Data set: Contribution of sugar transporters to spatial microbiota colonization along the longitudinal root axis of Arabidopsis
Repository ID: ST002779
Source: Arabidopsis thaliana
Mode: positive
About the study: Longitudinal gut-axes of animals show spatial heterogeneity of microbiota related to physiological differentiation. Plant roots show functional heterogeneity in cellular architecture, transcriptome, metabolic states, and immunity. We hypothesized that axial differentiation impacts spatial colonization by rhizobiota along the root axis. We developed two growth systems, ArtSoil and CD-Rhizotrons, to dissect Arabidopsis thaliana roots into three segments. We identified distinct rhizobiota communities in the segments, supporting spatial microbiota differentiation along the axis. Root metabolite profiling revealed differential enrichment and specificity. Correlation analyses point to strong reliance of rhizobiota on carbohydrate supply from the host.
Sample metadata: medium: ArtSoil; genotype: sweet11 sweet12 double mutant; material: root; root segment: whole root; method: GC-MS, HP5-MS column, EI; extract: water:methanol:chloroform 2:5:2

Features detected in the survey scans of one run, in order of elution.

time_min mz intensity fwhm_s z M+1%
14.09 204.0 3.3e3 4 - -
14.09 205.0 1.5e3 3 - -
14.10 217.1 6.8e3 3 - -
14.10 218.1 2.4e3 3 - -
14.11 231.0 1.6e3 4 - -
14.12 219.0 1.9e3 4 - -
14.12 292.1 3.1e3 2 - -
14.12 333.1 3.4e3 2 - -
14.28 204.1 3.0e3 3 - -
14.28 89.0 2.8e3 3 - -
14.28 205.1 2.7e3 5 - -
14.28 157.0 1.1e4 2 1 15
14.28 103.0 5.3e3 6 - -
14.29 173.0 1.3e4 2 1 18
14.29 316.1 8.4e3 2 1 29
14.29 133.0 7.6e3 3 - -
14.29 143.0 2.6e3 2 - -
14.29 231.0 2.0e3 2 - -
14.29 172.0 1.7e3 2 - -
14.29 129.0 5.2e3 3 - -
14.29 117.0 4.3e3 4 - -
14.29 191.0 3.2e3 4 - -
14.29 361.1 2.4e3 2 1 36
14.29 101.0 2.3e3 3 - -
14.29 110.0 2.3e3 2 - -
14.29 189.0 2.0e3 5 - -
14.29 217.1 7.6e3 3 - -
14.29 116.0 1.8e3 4 - -
14.30 218.1 2.5e3 4 - -
14.32 160.0 1.6e3 2 - -
14.32 275.1 1.7e3 2 - -
14.34 308.1 5.2e3 2 1 23
14.37 264.1 7.6e3 2 1 31
14.37 279.1 2.4e3 2 1 22
14.39 242.0 4.1e3 2 - -
14.39 355.1 2.2e3 2 1 36
14.39 243.0 1.9e3 2 - -
14.39 175.0 1.7e3 2 - -
14.39 295.1 7.0e3 1 - -
14.39 281.0 6.9e3 2 1 30
